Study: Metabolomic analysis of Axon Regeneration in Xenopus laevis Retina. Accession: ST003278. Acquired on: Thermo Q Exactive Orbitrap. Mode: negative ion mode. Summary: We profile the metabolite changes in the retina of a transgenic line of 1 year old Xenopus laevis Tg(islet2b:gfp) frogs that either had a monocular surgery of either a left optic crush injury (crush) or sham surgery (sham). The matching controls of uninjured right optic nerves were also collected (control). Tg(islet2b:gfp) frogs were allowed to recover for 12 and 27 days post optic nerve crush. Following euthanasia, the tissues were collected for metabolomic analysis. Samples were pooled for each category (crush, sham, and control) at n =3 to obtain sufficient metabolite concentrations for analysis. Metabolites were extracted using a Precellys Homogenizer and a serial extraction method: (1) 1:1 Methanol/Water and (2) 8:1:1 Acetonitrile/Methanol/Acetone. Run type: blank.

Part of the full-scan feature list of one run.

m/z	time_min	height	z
135.9117	7.54	9.4e2	-
349.8772	7.54	7.5e2	-
191.8543	7.54	7.3e2	-
134.8604	7.57	6.7e2	-
190.9276	7.59	3.9e4	1
170.8698	7.59	2.7e4	-
174.9551	7.59	1.7e4	-
172.8669	7.59	1.5e4	-
258.9156	7.59	1.3e4	1
204.9434	7.59	1.0e4	-
146.9375	7.59	8.6e3	-
129.9746	7.59	6.5e3	-
248.8867	7.59	5.2e3	-
242.9431	7.59	4.7e3	-
203.9465	7.59	4.2e3	-
326.9031	7.59	4.0e3	-
169.8729	7.59	3.9e3	-
104.9525	7.59	3.6e3	-
136.9086	7.59	3.5e3	-
128.8768	7.59	3.4e3	-
188.9709	7.59	2.7e3	-
142.9740	7.59	2.0e3	-
96.9682	7.59	1.6e3	-
160.9144	7.59	1.4e3	-
237.8610	7.59	1.0e3	-
193.9176	7.59	9.7e2	-
216.9365	7.59	9.3e2	-
271.9346	7.59	9.3e2	-
256.9202	7.59	9.2e2	-
87.6776	7.59	9.2e2	-
294.9531	7.59	7.1e2	-
144.8936	7.59	7.1e2	-
374.9062	7.59	6.8e2	-
320.8861	7.59	5.5e2	-
123.9008	7.62	2.0e4	-
159.8684	7.62	1.4e4	-
138.8590	7.62	1.3e4	-
82.9527	7.62	8.6e3	-
206.0121	7.62	4.4e2	-
267.7478	7.62	4.2e2	-
136.8619	7.64	7.0e4	-
350.8743	7.64	8.0e2	-
91.0023	7.67	8.0e4	-
221.8002	7.67	1.6e4	-
209.0673	7.70	3.2e3	-
161.8641	7.70	1.2e3	-
156.8725	7.70	9.1e2	-
121.9428	7.70	7.0e2	-
87.6808	7.70	6.8e2	-
164.8351	7.72	2.5e4	-
992.6401	7.72	4.3e2	-
102.9555	7.75	3.2e3	-
140.9849	7.75	7.6e2	-
87.6794	7.77	7.5e2	-
138.0185	7.77	5.7e2	-
164.8352	7.88	6.0e4	1
190.9277	7.88	5.2e4	1
170.8699	7.88	3.2e4	-
180.9722	7.88	2.9e4	1
174.9552	7.88	2.5e4	-
172.8670	7.88	2.0e4	-
189.9308	7.88	2.0e4	-
180.8988	7.88	1.8e4	-
248.9602	7.88	1.7e4	1
258.9157	7.88	1.3e4	-
105.0180	7.88	1.3e4	-
204.9434	7.88	1.2e4	-
146.9375	7.88	1.1e4	-
158.9775	7.88	1.1e4	1
102.9555	7.88	1.0e4	-
129.9746	7.88	8.9e3	-
187.8602	7.88	7.0e3	-
128.9584	7.88	6.8e3	-
170.9433	7.88	6.5e3	-
248.8868	7.88	6.4e3	-
137.0080	7.88	6.1e3	-
161.8414	7.88	5.9e3	-
242.9432	7.88	5.8e3	-
179.9019	7.88	5.6e3	-
257.9187	7.88	5.6e3	-
126.8798	7.88	5.3e3	-
182.8958	7.88	5.2e3	-
326.9031	7.88	4.8e3	-
189.8573	7.88	4.7e3	-
163.8385	7.88	4.3e3	-
184.8857	7.88	4.3e3	-
188.9709	7.88	4.3e3	-
238.9313	7.88	4.3e3	-
145.9406	7.88	4.1e3	-
203.9465	7.88	4.0e3	-
104.9526	7.88	3.7e3	-
128.8769	7.88	3.4e3	-
169.8730	7.88	3.3e3	-
262.9759	7.88	3.3e3	-
142.9740	7.88	3.2e3	-
188.9324	7.88	3.1e3	-
171.8701	7.88	3.0e3	-
247.8899	7.88	3.0e3	-
226.9655	7.88	2.9e3	-
272.9315	7.88	2.9e3	-
194.9146	7.88	2.6e3	-
96.9683	7.88	2.4e3	-
168.8745	7.88	2.3e3	-
316.8743	7.88	2.3e3	-
181.8990	7.88	2.1e3	-
310.9309	7.88	2.0e3	-
196.9462	7.88	2.0e3	-
154.9177	7.88	2.0e3	-
250.8839	7.88	1.7e3	-
232.9143	7.88	1.6e3	-
306.9190	7.88	1.6e3	-
256.9589	7.88	1.5e3	-
394.8903	7.88	1.4e3	-
271.9345	7.88	1.4e3	-
336.8587	7.88	1.4e3	-
238.8578	7.88	1.3e3	-
168.8353	7.88	1.3e3	-
154.9272	7.88	1.3e3	-
121.9428	7.88	1.2e3	-
232.9345	7.88	1.2e3	-
194.9235	7.88	1.1e3	-
315.8774	7.88	1.0e3	-
178.9034	7.88	9.6e2	-
144.9422	7.88	9.5e2	-
228.9023	7.88	9.3e2	-
318.8714	7.88	9.0e2	-
222.9056	7.88	8.8e2	-
183.8475	7.88	8.7e2	-
261.9056	7.88	8.0e2	-
195.8102	7.88	6.3e2	-
117.0181	7.88	5.9e2	-
152.9244	7.88	5.2e2	-
130.9825	7.88	5.2e2	-
384.8620	7.88	5.0e2	-
209.8332	7.90	1.0e3	-
362.9695	7.90	5.3e2	-
219.8549	7.90	4.4e2	-
221.8000	7.93	1.2e4	-
205.8390	7.93	3.3e3	-
162.8362	7.93	1.6e3	-
191.9454	7.93	8.4e2	-
82.9527	7.96	9.8e3	-
138.8590	7.96	4.2e3	-
105.9591	7.96	4.0e3	-
91.0008	7.96	3.0e3	-
92.9267	7.96	2.3e3	-
94.9237	7.96	1.8e3	-
256.9203	7.96	9.3e2	-
191.8543	7.96	7.2e2	-
202.9481	7.96	6.7e2	-
196.9116	7.96	5.8e2	-
91.0254	7.96	5.7e2	-
206.9210	7.96	5.0e2	-
81.9768	7.96	3.6e2	-
255.7703	7.98	4.6e2	-
107.9925	8.01	3.3e3	-
87.6796	8.01	6.4e2	-
217.8649	8.01	4.8e2	-
87.6806	8.03	6.8e2	-
164.8351	8.06	5.0e4	-
80.9735	8.06	3.2e4	-
189.9307	8.06	1.6e4	-
102.9555	8.06	1.2e4	-
158.8457	8.06	1.1e4	-
96.9588	8.06	6.4e3	-
170.9432	8.06	5.8e3	-
166.8322	8.06	5.1e3	-
238.9312	8.06	3.7e3	-
128.8768	8.06	3.2e3	-
119.0337	8.06	3.1e3	-
186.8827	8.06	3.0e3	-
119.9457	8.06	2.8e3	-
172.9933	8.06	2.6e3	-
159.8441	8.06	2.1e3	-
142.8955	8.06	1.9e3	-
116.9273	8.06	1.6e3	-
172.9403	8.06	1.6e3	-
218.9592	8.06	1.5e3	-
197.9624	8.06	1.4e3	-
262.9026	8.06	1.1e3	-
232.9441	8.06	1.1e3	-
249.8869	8.06	1.0e3	-
226.9175	8.06	1.0e3	-
193.9176	8.06	8.6e2	-
325.1841	8.06	7.8e2	-
87.6797	8.06	7.8e2	-
118.9295	8.06	7.4e2	-
264.8722	8.06	7.3e2	-
173.8673	8.06	7.3e2	-
789.1101	8.06	5.9e2	-
106.0214	8.06	5.1e2	-
241.8930	8.06	3.7e2	-
240.8549	8.09	6.1e2	-
245.9839	8.09	5.9e2	-
221.8518	8.09	4.7e2	-
132.8668	8.11	4.9e4	-
146.9072	8.14	5.5e2	-
87.6840	8.14	5.4e2	-
138.0185	8.14	4.8e2	-
87.6848	8.17	5.7e2	-
